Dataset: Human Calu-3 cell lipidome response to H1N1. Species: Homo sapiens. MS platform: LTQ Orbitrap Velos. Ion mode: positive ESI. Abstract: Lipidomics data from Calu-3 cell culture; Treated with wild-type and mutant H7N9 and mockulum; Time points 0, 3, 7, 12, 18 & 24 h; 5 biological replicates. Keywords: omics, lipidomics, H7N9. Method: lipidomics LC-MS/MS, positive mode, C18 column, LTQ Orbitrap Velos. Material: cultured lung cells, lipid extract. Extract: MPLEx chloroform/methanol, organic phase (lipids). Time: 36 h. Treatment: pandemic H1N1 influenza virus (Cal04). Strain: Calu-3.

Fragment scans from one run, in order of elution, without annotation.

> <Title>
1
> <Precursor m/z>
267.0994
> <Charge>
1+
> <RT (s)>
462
mass/charge,I(rel)
249.132,999
211.090,403
231.237,165
235.134,145
207.122,104
155.132,92
225.205,88
147.170,77
221.154,68
151.129,58
//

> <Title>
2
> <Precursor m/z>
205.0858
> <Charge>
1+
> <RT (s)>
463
mass/charge,I(rel)
187.113,999
149.058,459
163.984,369
203.036,330
188.044,309
163.117,216
202.083,204
133.094,159
121.036,135
144.965,97
//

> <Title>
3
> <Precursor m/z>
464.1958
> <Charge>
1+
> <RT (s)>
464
mass/charge,I(rel)
171.138,999
408.105,592
391.075,467
184.889,368
447.168,331
406.007,326
128.953,297
367.170,270
379.151,240
224.148,236
//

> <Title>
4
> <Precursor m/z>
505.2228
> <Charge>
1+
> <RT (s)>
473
mass/charge,I(rel)
108.044,999
412.042,135
303.151,103
449.131,98
408.087,77
384.087,74
461.010,72
120.998,68
437.774,65
407.754,65
//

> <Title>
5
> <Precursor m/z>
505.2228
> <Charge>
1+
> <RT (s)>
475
mass/charge,I(rel)
487.161,999
488.252,999
496.733,865
449.169,629
445.094,593
461.108,545
447.857,467
489.019,377
462.040,337
420.147,253
//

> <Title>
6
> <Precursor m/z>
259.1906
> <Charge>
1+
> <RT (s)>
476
mass/charge,I(rel)
203.061,999
105.033,638
175.110,487
220.270,442
118.906,431
150.047,402
//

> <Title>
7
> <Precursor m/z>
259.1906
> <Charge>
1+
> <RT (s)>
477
mass/charge,I(rel)
241.206,999
147.039,417
227.185,216
242.146,196
215.065,155
199.074,129
217.855,125
128.972,118
149.103,103
231.168,95
//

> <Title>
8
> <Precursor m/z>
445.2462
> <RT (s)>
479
mass/charge,I(rel)
427.187,999
429.114,904
428.326,254
401.109,229
385.144,218
309.266,190
399.215,175
371.298,171
417.967,165
413.421,161
//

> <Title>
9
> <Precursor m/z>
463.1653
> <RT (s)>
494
mass/charge,I(rel)
407.102,999
463.163,408
275.008,204
351.039,196
179.047,29
147.116,22
//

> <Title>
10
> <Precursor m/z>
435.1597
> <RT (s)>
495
mass/charge,I(rel)
98.984,999
435.158,413
210.950,157
147.080,136
208.953,56
247.002,52
379.096,44
212.946,43
147.116,39
246.000,30
//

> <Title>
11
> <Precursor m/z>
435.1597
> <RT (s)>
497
mass/charge,I(rel)
322.857,999
324.862,361
320.953,304
403.230,228
379.101,88
210.893,78
281.086,60
417.223,45
208.950,33
225.035,31
//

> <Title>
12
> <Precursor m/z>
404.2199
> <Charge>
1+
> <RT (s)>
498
mass/charge,I(rel)
387.218,999
386.145,678
319.068,334
284.218,246
343.952,224
243.109,190
359.912,155
362.226,105
285.083,96
264.902,94
//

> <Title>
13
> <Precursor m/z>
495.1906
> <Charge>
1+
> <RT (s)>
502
mass/charge,I(rel)
439.107,999
369.177,146
410.120,31
313.009,22
//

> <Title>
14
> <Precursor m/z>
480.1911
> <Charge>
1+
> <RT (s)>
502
mass/charge,I(rel)
480.198,999
424.136,580
370.186,389
179.047,232
407.100,156
423.131,143
314.121,124
181.025,102
163.051,89
193.062,65
//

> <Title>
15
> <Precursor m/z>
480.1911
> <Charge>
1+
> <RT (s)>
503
mass/charge,I(rel)
463.221,999
424.158,206
423.213,149
462.300,85
422.255,26
369.204,26
//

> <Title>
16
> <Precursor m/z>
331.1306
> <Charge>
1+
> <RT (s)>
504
mass/charge,I(rel)
275.011,999
175.006,498
231.015,474
252.908,260
313.213,209
254.967,104
180.952,85
285.226,70
211.086,53
314.132,52
//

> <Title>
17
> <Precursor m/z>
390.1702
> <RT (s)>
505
mass/charge,I(rel)
372.075,999
335.018,804
373.103,568
334.199,459
325.221,168
333.220,109
270.169,66
329.112,64
305.018,62
330.119,52
//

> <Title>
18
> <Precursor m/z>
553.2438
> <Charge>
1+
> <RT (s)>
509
mass/charge,I(rel)
469.156,999
495.327,875
535.124,326
536.240,133
508.914,94
468.036,77
493.223,73
523.499,71
509.663,52
545.363,48
//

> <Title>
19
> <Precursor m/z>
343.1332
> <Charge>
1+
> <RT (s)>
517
mass/charge,I(rel)
223.018,999
104.985,353
221.042,230
325.139,37
//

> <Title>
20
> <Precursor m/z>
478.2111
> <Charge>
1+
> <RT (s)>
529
mass/charge,I(rel)
179.046,999
193.062,854
423.132,820
163.052,611
181.025,372
369.181,344
313.119,343
161.036,203
395.091,184
339.027,168
//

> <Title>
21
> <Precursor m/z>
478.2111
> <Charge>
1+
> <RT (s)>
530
mass/charge,I(rel)
423.095,999
461.331,129
447.303,128
462.314,115
419.214,107
460.323,51
424.118,43
449.269,42
450.159,42
394.178,37
//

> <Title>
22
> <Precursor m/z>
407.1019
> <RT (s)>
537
mass/charge,I(rel)
389.199,999
350.994,541
347.030,153
329.186,143
372.189,134
390.169,115
239.083,108
344.215,99
371.127,95
357.264,87
//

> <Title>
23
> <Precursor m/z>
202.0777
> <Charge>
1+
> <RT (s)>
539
mass/charge,I(rel)
185.109,999
184.229,498
160.978,255
200.088,176
199.103,134
112.006,90
159.963,83
123.032,73
174.004,53
122.101,45
//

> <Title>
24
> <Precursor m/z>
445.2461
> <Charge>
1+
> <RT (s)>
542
mass/charge,I(rel)
429.095,999
427.251,750
428.149,296
325.068,197
400.901,187
436.835,123
415.202,121
360.054,119
387.118,110
385.110,109
//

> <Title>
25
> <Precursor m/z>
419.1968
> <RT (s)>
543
mass/charge,I(rel)
275.005,999
127.009,523
293.104,406
401.206,240
148.972,95
402.116,84
85.009,73
359.154,45
334.196,38
384.232,37
//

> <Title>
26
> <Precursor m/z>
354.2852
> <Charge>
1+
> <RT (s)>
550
mass/charge,I(rel)
103.048,999
175.066,985
337.264,554
//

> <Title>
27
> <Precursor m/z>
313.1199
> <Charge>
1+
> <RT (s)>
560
mass/charge,I(rel)
257.043,999
83.061,251
174.970,180
205.132,162
193.155,127
295.253,107
227.052,99
183.104,60
239.201,54
253.232,52
//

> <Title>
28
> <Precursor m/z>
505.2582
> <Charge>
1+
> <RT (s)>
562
mass/charge,I(rel)
108.044,999
447.205,859
353.186,200
391.144,165
128.952,123
447.398,93
473.373,80
132.170,79
276.103,74
141.149,68
//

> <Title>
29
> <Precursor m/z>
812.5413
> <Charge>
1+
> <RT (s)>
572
mass/charge,I(rel)
725.484,999
605.547,809
627.607,808
207.978,686
714.646,528
454.320,106
795.418,103
645.683,98
727.219,96
794.545,78
//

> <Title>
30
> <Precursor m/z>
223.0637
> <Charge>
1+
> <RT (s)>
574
mass/charge,I(rel)
223.063,999
105.034,512
207.032,352
209.011,254
145.065,131
205.101,69
164.957,26
117.070,24
181.101,17
210.990,15
//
